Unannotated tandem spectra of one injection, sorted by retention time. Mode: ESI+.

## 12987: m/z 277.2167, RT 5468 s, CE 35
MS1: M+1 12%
<x>92.9886 95.0080 107.0551 120.9399 135.0433 136.1000 147.1300 148.0840 149.0971 150.1054 161.1481 163.1139 165.0388 166.1537 171.0671 175.0851 176.1721 179.1483 180.1102 208.2014 218.2758 221.1484 222.2794 232.2917 236.1568 241.2481 242.2894 260.3203</x>
<RelativeIntensity>84 94 72 92 138 86 74 85 132 219 123 73 221 227 73 118 86 184 189 175 100 119 142 136 999 87 361 718</RelativeIntensity>

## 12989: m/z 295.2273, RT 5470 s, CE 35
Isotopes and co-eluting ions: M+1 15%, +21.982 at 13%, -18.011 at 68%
<x>277.1930</x>
<RelativeIntensity>999</RelativeIntensity>

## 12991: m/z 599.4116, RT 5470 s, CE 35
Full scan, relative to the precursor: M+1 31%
<x>221.1265 249.2563 257.2308 261.1738 263.1476 281.3124 286.2581 291.1444 331.2881 355.2411 364.2863 365.2694 369.3174 377.4071 391.3293 417.3835 423.4561 427.4484 443.2448 471.3725 489.4011 507.4598 543.4559 563.3758 580.7408 581.5775</x>
<RelativeIntensity>226 42 55 64 45 54 47 50 58 41 51 115 77 87 99 44 93 73 51 44 44 999 45 214 127 831</RelativeIntensity>

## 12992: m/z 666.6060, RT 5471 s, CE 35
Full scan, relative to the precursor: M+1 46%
<x>219.2115 287.1576 305.1269 313.3073 343.0127 352.2251 367.2242 385.1133 386.1663 405.1850 410.1541 431.4549 435.4312 456.4844 525.6845 565.7862 603.4754 608.5624 612.7308 620.2966 630.6912 634.5090 638.9382 646.1757 647.8423 648.4947 649.1648 651.4636</x>
<RelativeIntensity>242 167 212 228 290 288 167 243 228 409 228 273 197 258 167 501 151 273 197 273 318 258 197 182 182 999 212 181</RelativeIntensity>

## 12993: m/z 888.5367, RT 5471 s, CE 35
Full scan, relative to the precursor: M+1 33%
<x>419.4970 511.5163 529.1548 530.0920 530.7556 552.6704 592.4025 632.4890 656.7644 673.6252 674.5842 710.2354 727.3743 731.3434 745.7634 755.3801 792.2443 796.2145 815.6661 821.3977 832.3629 836.7510 843.7067 845.0870 852.6032 857.5519 870.8714</x>
<RelativeIntensity>156 425 519 662 323 752 156 204 188 897 408 172 203 141 298 219 188 376 223 125 392 220 629 360 314 140 999</RelativeIntensity>

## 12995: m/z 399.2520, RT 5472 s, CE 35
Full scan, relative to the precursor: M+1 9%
<x>198.9680 299.1198 381.4136</x>
<RelativeIntensity>300 999 51</RelativeIntensity>

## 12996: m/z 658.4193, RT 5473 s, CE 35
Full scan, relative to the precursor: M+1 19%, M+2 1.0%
<x>335.3863 443.4269 461.5121 479.3541 517.4884 528.8797 605.3843 623.1783 639.2479 640.3605</x>
<RelativeIntensity>85 166 999 229 122 40 109 107 55 209</RelativeIntensity>

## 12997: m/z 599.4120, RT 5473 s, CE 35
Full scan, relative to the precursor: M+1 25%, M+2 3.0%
<x>207.1371 209.0967 221.1285 247.2449 249.2674 281.2387 299.3369 315.3495 343.3804 367.3598 373.4419 377.3765 387.4197 389.3793 417.4034 427.4898 441.7664 507.5068 553.4216 563.6519 581.3754</x>
<RelativeIntensity>51 93 406 99 43 60 75 58 48 42 77 58 49 43 77 73 40 999 45 81 940</RelativeIntensity>

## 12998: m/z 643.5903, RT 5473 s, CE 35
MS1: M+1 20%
<x>264.2554 264.8797 281.1681 311.0037 349.2645 350.0923 350.9823 353.2933 398.4857 447.3896 455.7618 462.8265 495.5953 503.4666 514.3125 527.5429 542.6302 569.5974 579.2216 591.0610 594.1105 599.0564 625.4787 626.5234 634.3086</x>
<RelativeIntensity>119 71 72 52 999 43 109 66 90 148 62 76 62 47 66 61 66 100 52 43 52 57 995 234 62</RelativeIntensity>

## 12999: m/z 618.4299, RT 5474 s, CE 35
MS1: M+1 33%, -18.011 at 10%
<x>221.1629 225.1614 247.0471 255.2347 273.1482 280.1537 283.3477 298.3298 327.3466 347.2328 353.4141 365.1700 373.2925 375.2196 398.8297 399.4413 413.4006 414.3318 415.3594 461.2361 490.2236 491.4949 521.4953 568.4936 573.1436 582.1736 583.3987 601.4089</x>
<RelativeIntensity>143 136 115 226 155 140 167 102 145 102 182 136 96 143 107 101 121 238 140 115 159 145 158 242 226 198 999 779</RelativeIntensity>

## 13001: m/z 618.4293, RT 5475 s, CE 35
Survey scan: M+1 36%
<x>181.1238 189.1062 198.0757 209.0894 221.0580 222.1736 225.2763 233.2003 234.1357 235.0941 322.2432 366.3991 374.4083 377.0937 384.3668 397.4377 414.2855 415.4423 477.3066 491.3387 550.6028 565.4619 568.4001 573.0988 582.5447 583.4881 600.8152 601.6143</x>
<RelativeIntensity>110 99 94 143 220 111 102 208 97 138 133 141 94 97 156 88 215 221 95 167 102 110 135 91 219 999 442 668</RelativeIntensity>

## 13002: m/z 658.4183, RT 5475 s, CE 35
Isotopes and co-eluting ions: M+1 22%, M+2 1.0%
<x>335.3173 351.7004 443.3282 461.4396 479.4155 514.5290 517.3550 605.4943 623.5556 639.8253 640.6225</x>
<RelativeIntensity>211 41 68 999 274 45 101 119 57 202 299</RelativeIntensity>

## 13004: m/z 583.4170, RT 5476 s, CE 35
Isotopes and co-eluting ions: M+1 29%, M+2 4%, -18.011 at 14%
<x>221.0862 311.3235 375.4606 385.4400 425.3892 431.4083 483.4750 491.3071 507.7916 515.5524 523.6276 525.6647 527.7023 547.4806 564.8885 565.5673</x>
<RelativeIntensity>93 62 99 41 42 45 44 151 64 45 46 55 50 156 306 999</RelativeIntensity>

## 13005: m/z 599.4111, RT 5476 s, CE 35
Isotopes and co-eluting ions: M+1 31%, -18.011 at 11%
<x>207.0230 209.0704 221.0760 251.1878 265.2208 281.1561 287.2034 299.3260 365.3189 377.3494 387.0716 390.7708 391.4481 415.3441 425.5103 427.3947 431.3497 441.4787 499.3910 507.4247 523.3336 525.1840 539.4633 541.2592 563.3738 564.3220 581.4549 590.4581</x>
<RelativeIntensity>56 83 425 52 59 96 55 130 76 98 62 53 84 105 68 59 112 157 65 999 59 106 63 61 137 65 922 59</RelativeIntensity>

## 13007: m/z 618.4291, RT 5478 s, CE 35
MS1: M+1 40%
<x>209.1989 222.2529 223.2548 225.1843 227.1585 233.1550 253.3049 255.3113 263.1178 269.1521 273.1931 274.3149 282.2937 285.2481 347.3829 350.3750 359.6598 360.4012 361.4273 383.3548 415.4636 491.4180 526.4548 565.5742 582.3739 583.5964 600.4854 601.3820</x>
<RelativeIntensity>170 164 155 144 158 181 118 167 133 120 116 127 115 132 157 140 130 130 137 117 262 120 149 117 999 883 611 641</RelativeIntensity>

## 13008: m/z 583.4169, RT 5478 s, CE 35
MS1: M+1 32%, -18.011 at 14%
<x>221.1801 233.2608 261.2520 275.3350 279.2856 357.2944 361.4182 397.3505 403.4089 491.5358 503.4255 525.5547 527.5872 547.5424 564.8043 565.5727</x>
<RelativeIntensity>97 45 55 41 41 57 43 50 45 149 51 72 43 134 284 999</RelativeIntensity>

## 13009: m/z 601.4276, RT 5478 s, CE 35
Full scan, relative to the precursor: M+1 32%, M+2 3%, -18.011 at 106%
<x>221.1096 225.1685 233.0380 285.3098 329.1182 345.2999 375.2962 411.3414 415.2886 491.8428 508.4245 509.2454 555.7221 557.2404 565.5140 582.7382 583.5582</x>
<RelativeIntensity>95 42 65 49 42 41 45 85 50 41 115 144 48 42 258 263 999</RelativeIntensity>

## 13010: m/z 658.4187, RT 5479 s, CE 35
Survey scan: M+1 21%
<x>335.4147 421.2239 443.4453 461.4266 479.4225 517.6577 605.4203 612.4711 623.5264 639.6557 640.5673 641.3467</x>
<RelativeIntensity>79 64 84 999 215 53 99 57 106 115 121 53</RelativeIntensity>

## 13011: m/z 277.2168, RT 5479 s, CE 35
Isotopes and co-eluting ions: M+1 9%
<x>94.9510 106.9983 109.0520 118.9794 121.0288 133.0233 135.0442 147.0352 148.9977 159.0606 161.1656 163.0539 165.0187 171.1417 173.0839 175.0509 177.1124 179.1183 185.1324 189.0854 193.1677 207.0930 217.1453 221.1873 231.1355 235.1511 241.2363 259.2598</x>
<RelativeIntensity>54 57 60 46 75 41 136 88 192 44 122 99 233 70 50 101 75 191 50 49 44 135 85 115 126 999 264 428</RelativeIntensity>

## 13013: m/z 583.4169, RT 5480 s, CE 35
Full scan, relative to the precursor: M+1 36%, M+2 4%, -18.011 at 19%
<x>197.1558 209.1293 221.0001 225.2104 233.1490 299.2523 343.2656 345.3239 349.3160 357.3125 361.3328 375.2694 427.4407 491.5519 525.5459 527.4893 541.5681 546.8613 547.5449 564.8295 565.5259</x>
<RelativeIntensity>55 54 109 78 48 75 62 52 53 48 50 50 62 179 89 64 43 50 145 270 999</RelativeIntensity>

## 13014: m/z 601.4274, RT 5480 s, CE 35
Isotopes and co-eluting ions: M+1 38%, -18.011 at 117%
<x>221.1691 225.1182 262.9923 271.1028 277.0672 285.2267 287.2197 301.3166 307.2555 345.4210 361.3145 363.4424 375.3563 397.2460 411.4892 415.3484 508.5356 509.4077 516.7442 521.3766 564.7645 565.5397 582.6680 583.4415</x>
<RelativeIntensity>69 49 43 52 79 41 64 43 49 42 74 43 56 40 51 73 158 121 41 70 94 212 335 999</RelativeIntensity>

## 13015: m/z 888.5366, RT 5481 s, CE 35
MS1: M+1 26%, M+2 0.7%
<x>303.3035 431.1270 528.9538 529.5732 536.7056 552.5665 591.3904 655.0933 659.6415 673.5552 676.7114 745.6006 769.6671 787.0778 830.2305 843.0429 851.2342 852.8668 864.8839 869.8107 870.6006</x>
<RelativeIntensity>83 107 124 999 107 75 98 140 56 331 65 90 133 90 185 132 165 115 107 341 115</RelativeIntensity>

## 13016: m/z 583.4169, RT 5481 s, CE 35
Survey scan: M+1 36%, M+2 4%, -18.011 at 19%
<x>221.1079 247.2135 343.2126 357.3287 361.2327 375.3015 397.4082 483.5372 491.4366 492.3217 507.5572 538.1069 547.4834 565.4335 566.5004 567.2720</x>
<RelativeIntensity>71 42 52 48 53 59 50 43 139 104 70 51 71 999 401 66</RelativeIntensity>

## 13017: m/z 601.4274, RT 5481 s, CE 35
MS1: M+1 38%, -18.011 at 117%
<x>225.2211 260.8025 274.3162 362.4171 455.3750 509.6175 555.8629 566.5207 583.5906 584.4815</x>
<RelativeIntensity>47 49 47 58 44 79 54 213 330 999</RelativeIntensity>

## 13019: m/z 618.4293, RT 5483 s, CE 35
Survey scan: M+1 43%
<x>197.2082 209.2038 221.1799 225.1866 233.1712 237.1216 255.2340 270.2269 271.2130 273.2911 285.3207 291.2883 299.3300 311.2838 360.3724 365.3232 383.2975 399.2768 414.4084 429.4207 490.4553 526.0141 549.3488 564.4738 567.5059 582.4045 599.5961 600.5269</x>
<RelativeIntensity>83 72 155 132 186 91 192 72 69 87 79 65 60 62 80 87 192 76 153 69 152 72 67 70 114 999 292 555</RelativeIntensity>

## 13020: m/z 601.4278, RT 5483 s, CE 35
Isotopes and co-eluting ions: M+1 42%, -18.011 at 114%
<x>195.0566 209.1315 221.1018 225.2305 233.2053 361.2734 365.3965 491.4784 508.5528 509.3798 521.3558 525.5612 527.4393 564.5877 565.4783 582.4310 583.5150</x>
<RelativeIntensity>46 56 44 53 69 72 46 94 54 148 70 40 46 75 310 216 999</RelativeIntensity>

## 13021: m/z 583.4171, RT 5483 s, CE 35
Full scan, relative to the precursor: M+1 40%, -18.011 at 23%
<x>221.1343 287.2091 349.3343 361.2356 375.3879 415.4190 483.3678 491.4056 492.4527 525.5721 547.4376 565.4982 566.5189 567.4033</x>
<RelativeIntensity>90 43 51 56 60 58 56 72 66 49 125 999 311 67</RelativeIntensity>

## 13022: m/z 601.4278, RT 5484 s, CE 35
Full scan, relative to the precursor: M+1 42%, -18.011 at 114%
<x>225.0195 261.0891 283.2319 361.4304 378.3433 381.2795 492.4601 510.4179 521.3781 526.3651 556.0804 565.5564 566.3974 583.4443 584.4414</x>
<RelativeIntensity>48 66 57 62 48 49 72 58 41 78 53 113 309 242 999</RelativeIntensity>

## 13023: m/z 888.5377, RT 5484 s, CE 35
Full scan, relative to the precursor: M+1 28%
<x>419.4218 487.3871 499.3489 529.4924 552.7380 612.4865 632.4639 646.6371 673.6762 691.7083 728.7829 761.5337 775.7487 835.6726 838.2469 839.5344 851.7677 870.4206</x>
<RelativeIntensity>78 63 103 999 196 152 149 79 650 102 101 94 110 102 95 86 142 96</RelativeIntensity>

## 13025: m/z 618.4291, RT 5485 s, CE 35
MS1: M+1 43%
<x>197.1441 209.2104 211.2414 221.2467 225.2731 233.1522 237.2321 255.2753 259.0965 270.2523 273.2716 275.2635 287.3107 299.3187 311.2342 360.4452 365.3042 383.2811 399.3963 401.3948 414.4448 490.5372 564.4213 567.5225 581.8046 582.5730 599.4710 600.5457</x>
<RelativeIntensity>71 90 83 198 111 212 105 172 85 111 129 75 81 113 69 83 99 189 70 76 220 210 91 168 156 999 239 687</RelativeIntensity>

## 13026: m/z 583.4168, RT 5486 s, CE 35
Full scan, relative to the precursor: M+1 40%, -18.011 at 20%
<x>221.1128 225.1556 233.1879 343.2947 375.4404 415.3364 491.4484 492.4055 525.3705 538.1284 547.4592 565.4191 566.4842</x>
<RelativeIntensity>91 43 44 44 47 41 129 56 44 41 136 999 337</RelativeIntensity>

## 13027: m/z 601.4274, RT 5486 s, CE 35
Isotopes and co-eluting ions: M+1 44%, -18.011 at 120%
<x>211.2626 222.0844 225.0790 250.1562 257.2307 262.2126 321.2658 352.7795 361.4341 372.2316 373.3583 385.2694 411.2703 416.4232 472.5743 474.3370 485.4969 503.3306 509.5004 510.3923 522.7120 542.7009 553.2759 558.4595 565.6998 566.4430 583.4647 584.4660</x>
<RelativeIntensity>56 68 105 65 56 63 62 53 94 47 69 56 76 107 56 58 54 54 132 176 52 49 67 54 67 255 375 999</RelativeIntensity>

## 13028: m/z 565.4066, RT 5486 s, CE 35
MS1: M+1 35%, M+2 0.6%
<x>181.1797 183.1446 209.2021 221.1514 265.3069 271.0629 275.2678 277.2184 289.1698 299.3016 317.2872 331.2849 343.2976 357.3249 385.2756 397.3757 407.4750 409.4897 433.0872 459.4561 465.4376 473.3724 485.5431 507.4567 509.3859 529.2223 546.7200 547.4544</x>
<RelativeIntensity>97 77 106 197 110 706 156 88 86 80 87 140 86 231 109 127 126 167 392 80 135 264 85 109 158 178 292 999</RelativeIntensity>

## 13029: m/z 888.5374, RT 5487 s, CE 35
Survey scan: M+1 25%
<x>369.1597 446.4121 455.2358 472.8356 498.6514 529.6379 548.5093 588.6733 649.3628 673.3915 688.7975 691.4946 700.6611 711.3902 732.5059 789.6331 826.6121 835.7983 837.5083 852.8531 869.2562 870.6147</x>
<RelativeIntensity>69 91 112 77 97 999 104 104 76 983 69 97 111 83 69 90 104 104 161 118 91 387</RelativeIntensity>

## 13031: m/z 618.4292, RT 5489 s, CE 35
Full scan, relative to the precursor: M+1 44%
<x>197.1205 209.1029 221.1877 223.2251 225.1876 233.1619 237.2465 247.1629 249.0838 255.2177 270.2932 271.2198 275.2776 298.8467 313.3564 347.3240 383.3736 399.4203 414.4352 490.4540 508.4982 549.4797 564.4481 567.6184 581.8693 582.5748 599.4866 600.5323</x>
<RelativeIntensity>85 93 192 96 181 164 108 100 101 209 101 88 95 122 86 99 244 90 211 174 93 127 95 142 272 999 331 767</RelativeIntensity>

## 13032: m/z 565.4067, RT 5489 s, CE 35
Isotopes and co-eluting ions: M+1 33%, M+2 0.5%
<x>185.1094 209.0450 221.0568 225.2145 249.2867 261.1664 271.1555 277.2807 311.2772 317.3691 319.3013 331.3683 345.2691 357.1901 365.3301 397.4441 409.3805 433.1921 443.5168 465.4227 467.3666 473.5119 491.4387 507.5133 509.5739 529.6306 546.4544 547.5432</x>
<RelativeIntensity>108 84 233 65 67 80 769 91 59 78 66 89 99 137 67 169 159 331 63 120 58 415 67 78 151 59 97 999</RelativeIntensity>

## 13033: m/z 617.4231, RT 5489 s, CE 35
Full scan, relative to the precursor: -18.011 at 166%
<x>525.4717 581.4185 598.8351 599.5823</x>
<RelativeIntensity>57 411 165 999</RelativeIntensity>

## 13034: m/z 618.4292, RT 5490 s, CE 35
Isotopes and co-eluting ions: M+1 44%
<x>200.0587 201.1513 223.2619 225.1129 234.2312 262.2859 271.2229 273.0862 276.2824 281.2956 288.1343 289.1630 300.3328 327.3217 328.3605 360.3989 401.3064 410.6711 415.2130 416.3704 419.4957 492.4691 583.3099 584.5230 596.8380 601.8358 602.6043 603.5266</x>
<RelativeIntensity>189 516 220 254 273 207 377 415 254 311 312 358 368 415 272 312 291 307 371 198 377 660 459 999 258 983 559 727</RelativeIntensity>

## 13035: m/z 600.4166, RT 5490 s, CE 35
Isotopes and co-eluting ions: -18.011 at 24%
<x>195.1838 201.1166 203.1044 206.9866 209.2001 211.1631 221.0030 225.1562 247.1107 262.1943 283.0793 299.2101 313.3436 326.1822 365.3061 391.4511 392.4520 398.4386 437.2814 460.9056 507.5659 508.5595 542.6002 559.0591 564.4650 581.5491 582.6005</x>
<RelativeIntensity>49 40 58 55 58 72 194 68 113 77 50 45 88 50 99 159 99 45 42 92 136 329 43 85 173 457 999</RelativeIntensity>

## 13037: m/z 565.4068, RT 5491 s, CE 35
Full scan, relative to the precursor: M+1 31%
<x>209.0896 221.1497 245.2191 247.1444 251.1924 253.2448 271.1637 275.3200 277.2004 279.2949 287.3477 331.3746 345.3665 355.4210 357.2859 363.4451 385.4564 387.3596 397.4576 433.2448 465.3523 473.4484 489.3994 507.6059 509.4173 529.5068 547.0209 547.6298</x>
<RelativeIntensity>63 115 53 48 50 52 579 54 59 54 70 106 52 53 147 48 62 48 103 267 111 225 48 74 154 116 121 999</RelativeIntensity>

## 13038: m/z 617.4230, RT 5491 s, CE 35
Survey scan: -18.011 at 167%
<x>319.2264 352.8239 525.4946 581.5481 598.7716 599.5231</x>
<RelativeIntensity>40 55 98 120 219 999</RelativeIntensity>

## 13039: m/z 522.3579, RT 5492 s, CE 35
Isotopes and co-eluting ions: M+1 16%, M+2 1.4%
<x>183.9870 504.4911</x>
<RelativeIntensity>307 999</RelativeIntensity>

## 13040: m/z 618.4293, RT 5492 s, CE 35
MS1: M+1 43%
<x>176.1526 178.7964 210.0851 221.2251 223.1944 231.1167 233.0562 234.2829 256.3215 271.1624 288.7174 290.1679 301.1472 358.8660 371.3329 375.2656 418.1780 440.4907 489.9568 500.4462 528.1419 539.6108 583.6026 584.5686 592.5141 593.3564 601.4955 602.5258</x>
<RelativeIntensity>137 101 92 127 101 91 145 128 141 100 118 86 82 100 97 195 133 159 132 91 98 82 246 624 119 82 346 999</RelativeIntensity>

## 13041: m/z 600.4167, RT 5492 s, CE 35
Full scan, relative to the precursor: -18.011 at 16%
<x>179.1400 186.1578 197.1984 209.1982 221.0623 222.0868 233.0935 237.1036 262.2147 290.3496 299.2976 300.2964 311.2059 329.3218 365.3755 377.3831 414.4655 416.1462 418.3950 441.0997 480.5302 507.4532 508.4927 524.7582 542.1461 564.4591 582.0372 582.6938</x>
<RelativeIntensity>79 69 146 228 208 69 62 67 116 69 115 73 81 68 90 119 125 63 117 61 81 353 383 62 75 285 999 534</RelativeIntensity>

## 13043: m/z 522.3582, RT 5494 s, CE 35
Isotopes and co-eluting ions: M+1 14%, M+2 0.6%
<x>183.9503 504.4186</x>
<RelativeIntensity>360 999</RelativeIntensity>

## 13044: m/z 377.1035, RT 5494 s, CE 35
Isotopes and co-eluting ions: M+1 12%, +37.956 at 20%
<x>131.0112 135.0553 159.0093 162.9619 173.0466 186.9755 191.0870 199.0385 213.1036 215.1262 317.1132 321.2421 327.1851 331.2042 341.2650 345.1133 349.2180 359.2207</x>
<RelativeIntensity>75 72 134 935 218 238 352 999 42 63 56 59 160 56 44 509 665 422</RelativeIntensity>

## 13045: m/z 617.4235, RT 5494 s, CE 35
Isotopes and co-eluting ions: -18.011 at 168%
<x>197.0172 261.2704 307.1614 427.3698 457.3429 525.5579 571.0817 581.1271 598.8850 599.5174</x>
<RelativeIntensity>70 45 121 133 45 111 57 128 183 999</RelativeIntensity>

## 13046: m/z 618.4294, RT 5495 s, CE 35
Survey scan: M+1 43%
<x>225.1458 234.2324 245.1476 255.2613 271.3337 274.2604 275.3070 276.2662 284.0736 290.2591 301.2308 310.3839 314.1500 353.3071 384.3683 393.2183 411.2061 416.4039 428.3455 489.7919 491.5288 492.7630 550.4142 583.3759 584.4316 601.8659 602.6611 603.4228</x>
<RelativeIntensity>147 124 160 115 193 156 134 156 138 147 193 110 106 106 261 129 129 175 211 119 148 147 129 277 999 652 566 307</RelativeIntensity>

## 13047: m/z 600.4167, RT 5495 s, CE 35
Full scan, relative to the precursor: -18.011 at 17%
<x>204.9989 209.0930 221.1730 222.1671 233.1891 261.1829 275.2689 285.1552 313.2828 325.1269 335.2602 351.2712 360.2650 377.2581 378.3817 379.4225 415.3120 416.4525 419.2354 432.3828 480.5838 493.5161 494.6599 507.5745 508.5256 564.5316 581.5001 582.5524</x>
<RelativeIntensity>60 43 175 87 78 62 62 62 43 45 58 43 65 47 68 43 47 47 45 112 58 56 42 249 395 96 389 999</RelativeIntensity>

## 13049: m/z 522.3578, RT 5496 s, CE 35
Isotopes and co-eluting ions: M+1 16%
<x>184.0607 504.4494</x>
<RelativeIntensity>280 999</RelativeIntensity>

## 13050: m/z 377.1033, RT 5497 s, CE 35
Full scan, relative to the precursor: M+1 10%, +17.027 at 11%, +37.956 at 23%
<x>130.9445 135.0505 159.0148 163.0350 173.0855 187.0328 190.9762 199.0591 213.1020 215.1439 237.0605 317.2633 327.2553 331.1565 345.1984 349.2364 359.1046</x>
<RelativeIntensity>98 89 141 861 207 195 332 999 44 55 62 61 117 60 491 581 513</RelativeIntensity>

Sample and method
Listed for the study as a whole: Petroselinum crispum, blank sample
Mass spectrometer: LTQ-FT (Thermo Fisher Scientific)
Sample: cultivar: Paramount; tissue: shoot; treatment: cultivation shelf grown; organism: Petroselinum crispum
Study: LC-MS analysis of parsley
